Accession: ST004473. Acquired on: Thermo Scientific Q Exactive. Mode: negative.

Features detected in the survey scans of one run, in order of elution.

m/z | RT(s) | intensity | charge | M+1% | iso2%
147.049 | 424 | 6.9e4 | - | - | -
171.066 | 424 | 6.6e4 | - | - | -
87.009 | 425 | 3.3e5 | - | - | -
165.078 | 425 | 2.4e5 | - | - | -
146.867 | 425 | 1.7e5 | - | - | -
98.025 | 425 | 1.5e5 | - | - | -
108.902 | 425 | 1.5e5 | - | - | -
198.934 | 425 | 1.0e5 | - | - | -
128.072 | 425 | 8.0e4 | - | - | -
202.929 | 425 | 7.1e4 | - | - | -
148.864 | 425 | 5.9e4 | - | - | -
72.993 | 425 | 5.8e4 | - | - | -
198.954 | 427 | 3.6e5 | - | - | -
144.870 | 427 | 1.9e5 | - | - | -
179.038 | 427 | 1.7e5 | - | - | -
200.931 | 427 | 1.3e5 | - | - | -
117.056 | 427 | 1.0e5 | - | - | -
137.083 | 427 | 9.4e4 | - | - | -
185.082 | 427 | 8.1e4 | - | - | -
128.045 | 427 | 7.9e4 | - | - | -
186.113 | 427 | 6.3e4 | - | - | -
156.066 | 427 | 5.5e4 | - | - | -
115.041 | 427 | 5.3e4 | - | - | -
76.031 | 427 | 5.2e4 | - | - | -
76.039 | 427 | 4.5e4 | - | - | -
297.153 | 427 | 4.5e4 | - | - | -
128.892 | 428 | 2.5e5 | - | - | -
130.889 | 428 | 2.5e5 | - | - | -
164.072 | 428 | 1.8e5 | - | - | -
143.071 | 428 | 1.6e5 | - | - | -
218.093 | 428 | 1.6e5 | 1 | 18 | -
131.071 | 428 | 1.2e5 | - | - | -
252.942 | 428 | 1.2e5 | - | - | -
220.971 | 428 | 9.8e4 | - | - | -
335.125 | 428 | 8.5e4 | - | - | -
132.886 | 428 | 7.7e4 | - | - | -
118.051 | 428 | 6.5e4 | - | - | -
254.938 | 428 | 4.9e4 | - | - | -
168.136 | 428 | 4.7e4 | - | - | -
199.097 | 428 | 4.6e4 | - | - | -
222.968 | 428 | 4.4e4 | - | - | -
99.045 | 428 | 4.3e4 | - | - | -
138.056 | 429 | 4.5e5 | - | - | -
116.972 | 429 | 4.5e5 | - | - | -
330.919 | 429 | 4.3e5 | 1 | 19 | 39
162.842 | 429 | 4.2e5 | - | - | -
206.040 | 429 | 3.9e5 | - | - | -
135.045 | 429 | 3.1e5 | - | - | -
258.921 | 429 | 2.8e5 | - | - | -
144.045 | 429 | 2.5e5 | - | - | -
151.059 | 429 | 2.1e5 | - | - | -
276.978 | 429 | 2.0e5 | - | - | -
464.301 | 429 | 1.9e5 | 1 | 27 | -
166.836 | 429 | 1.7e5 | - | - | -
85.029 | 429 | 1.6e5 | - | - | -
276.932 | 429 | 1.5e5 | - | - | -
151.040 | 429 | 1.2e5 | - | - | -
130.996 | 429 | 1.2e5 | - | - | -
323.011 | 429 | 1.1e5 | - | - | -
132.954 | 429 | 1.1e5 | - | - | -
152.035 | 429 | 1.0e5 | - | - | -
136.040 | 429 | 9.0e4 | - | - | -
122.025 | 429 | 8.6e4 | - | - | -
205.046 | 429 | 8.3e4 | - | - | -
257.925 | 429 | 8.1e4 | - | - | -
126.904 | 429 | 7.6e4 | - | - | -
278.975 | 429 | 7.5e4 | - | - | -
265.119 | 429 | 7.2e4 | - | - | -
222.990 | 429 | 6.7e4 | - | - | -
192.958 | 429 | 6.4e4 | - | - | -
118.030 | 429 | 6.3e4 | - | - | -
137.987 | 429 | 6.0e4 | - | - | -
208.061 | 429 | 5.9e4 | - | - | -
145.041 | 429 | 5.9e4 | - | - | -
300.968 | 429 | 5.7e4 | - | - | -
222.077 | 429 | 5.6e4 | - | - | -
170.082 | 429 | 5.5e4 | - | - | -
215.010 | 429 | 5.3e4 | - | - | -
160.040 | 429 | 5.3e4 | - | - | -
365.012 | 429 | 5.1e4 | - | - | -
259.920 | 429 | 4.9e4 | - | - | -
286.038 | 429 | 4.8e4 | - | - | -
80.965 | 429 | 4.4e4 | - | - | -
102.064 | 429 | 4.2e4 | - | - | -
123.020 | 429 | 3.9e4 | - | - | -
164.839 | 431 | 4.3e5 | - | - | -
210.931 | 431 | 3.8e5 | - | - | -
173.004 | 431 | 3.2e5 | - | - | -
236.045 | 431 | 2.9e5 | - | - | -
130.957 | 431 | 2.7e5 | - | - | -
98.967 | 431 | 2.4e5 | - | - | -
135.895 | 431 | 2.4e5 | - | - | -
146.025 | 431 | 2.4e5 | - | - | -
287.034 | 431 | 2.4e5 | - | - | -
150.886 | 431 | 2.1e5 | - | - | -
148.040 | 431 | 1.8e5 | - | - | -
205.050 | 431 | 1.8e5 | - | - | -
158.061 | 431 | 1.7e5 | - | - | -
128.999 | 431 | 1.7e5 | - | - | -
220.031 | 431 | 1.7e5 | - | - | -
312.908 | 431 | 1.5e5 | 1 | 21 | 47
166.835 | 431 | 1.5e5 | 1 | 18 | 36
223.029 | 431 | 1.4e5 | - | - | -
164.838 | 431 | 1.4e5 | - | - | -
225.026 | 431 | 1.4e5 | - | - | -
118.969 | 431 | 1.3e5 | - | - | -
187.039 | 431 | 1.3e5 | - | - | -
159.905 | 431 | 1.3e5 | - | - | -
108.045 | 431 | 1.3e5 | - | - | -
175.001 | 431 | 1.2e5 | - | - | -
329.922 | 431 | 1.1e5 | - | - | -
132.900 | 431 | 1.1e5 | - | - | -
329.081 | 431 | 9.9e4 | - | - | -
94.030 | 431 | 9.3e4 | - | - | -
188.023 | 431 | 8.4e4 | - | - | -
154.881 | 431 | 7.5e4 | - | - | -
192.030 | 431 | 7.3e4 | - | - | -
120.045 | 431 | 6.8e4 | - | - | -
137.892 | 431 | 6.7e4 | - | - | -
233.045 | 431 | 6.7e4 | - | - | -
207.047 | 431 | 6.3e4 | - | - | -
194.046 | 431 | 6.1e4 | - | - | -
186.041 | 431 | 5.5e4 | - | - | -
328.757 | 431 | 4.4e4 | - | - | -
275.981 | 431 | 4.3e4 | - | - | -
147.031 | 431 | 4.1e4 | - | - | -
188.035 | 431 | 4.0e4 | - | - | -
189.036 | 431 | 4.0e4 | - | - | -
163.051 | 431 | 3.9e4 | - | - | -
311.912 | 431 | 3.9e4 | - | - | -
112.052 | 432 | 3.2e5 | - | - | -
268.801 | 432 | 2.0e5 | - | - | -
152.884 | 432 | 1.9e5 | - | - | -
270.798 | 432 | 1.3e5 | - | - | -
210.842 | 432 | 1.1e5 | - | - | -
162.020 | 432 | 7.9e4 | - | - | -
326.759 | 432 | 6.2e4 | - | - | -
173.045 | 432 | 6.0e4 | - | - | -
212.839 | 432 | 6.0e4 | - | - | -
165.837 | 432 | 5.0e4 | - | - | -
89.035 | 432 | 4.8e4 | - | - | -
272.795 | 432 | 4.8e4 | - | - | -
128.901 | 432 | 4.3e4 | - | - | -
126.905 | 434 | 4.4e5 | - | - | -
171.139 | 434 | 3.8e5 | - | - | -
250.981 | 434 | 1.6e5 | - | - | -
266.804 | 434 | 1.3e5 | - | - | -
189.861 | 434 | 7.5e4 | - | - | -
149.024 | 434 | 6.8e4 | - | - | -
219.140 | 434 | 6.0e4 | - | - | -
246.913 | 434 | 5.5e4 | - | - | -
191.859 | 434 | 4.0e4 | - | - | -
76.959 | 434 | 4.0e4 | - | - | -
129.092 | 435 | 3.1e5 | - | - | -
74.962 | 435 | 1.1e5 | - | - | -
252.978 | 435 | 5.6e4 | - | - | -
155.108 | 435 | 5.0e4 | - | - | -
116.080 | 435 | 4.7e4 | - | - | -
265.060 | 435 | 4.0e4 | - | - | -
243.082 | 437 | 3.1e5 | - | - | -
89.043 | 437 | 1.4e5 | - | - | -
235.953 | 437 | 1.1e5 | - | - | -
263.063 | 437 | 1.1e5 | - | - | -
213.052 | 437 | 5.8e4 | - | - | -
187.061 | 437 | 4.9e4 | - | - | -
159.102 | 437 | 4.2e4 | - | - | -
119.947 | 438 | 3.8e5 | - | - | -
79.939 | 438 | 6.8e4 | - | - | -
232.924 | 438 | 5.5e4 | - | - | -
286.912 | 438 | 4.6e4 | - | - | -
228.026 | 438 | 4.5e4 | - | - | -
138.020 | 440 | 3.2e5 | - | - | -
74.024 | 440 | 2.5e5 | - | - | -
182.057 | 440 | 5.4e4 | - | - | -
151.061 | 440 | 4.8e4 | - | - | -
154.062 | 441 | 2.7e5 | - | - | -
111.020 | 441 | 2.0e5 | - | - | -
95.980 | 441 | 1.9e5 | - | - | -
235.072 | 441 | 1.9e5 | - | - | -
303.083 | 441 | 9.0e4 | - | - | -
110.025 | 441 | 6.6e4 | - | - | -
250.835 | 441 | 5.6e4 | - | - | -
94.951 | 441 | 4.8e4 | - | - | -
132.920 | 441 | 4.4e4 | - | - | -
306.058 | 442 | 3.5e5 | 1 | 9 | -
389.291 | 442 | 2.0e5 | - | - | -
258.848 | 442 | 5.4e4 | - | - | -
321.103 | 442 | 4.8e4 | - | - | -
165.019 | 442 | 3.9e4 | - | - | -
98.061 | 444 | 2.7e5 | - | - | -
82.030 | 444 | 7.2e4 | - | - | -
135.031 | 445 | 1.5e5 | - | - | -
145.050 | 445 | 7.3e4 | - | - | -
246.056 | 447 | 3.3e5 | - | - | -
76.970 | 447 | 3.1e5 | - | - | -
302.066 | 447 | 2.3e5 | 1 | 11 | 38
326.111 | 447 | 1.8e5 | - | - | -
265.075 | 447 | 1.4e5 | - | - | -
121.944 | 447 | 1.3e5 | - | - | -
176.984 | 447 | 1.3e5 | - | - | -
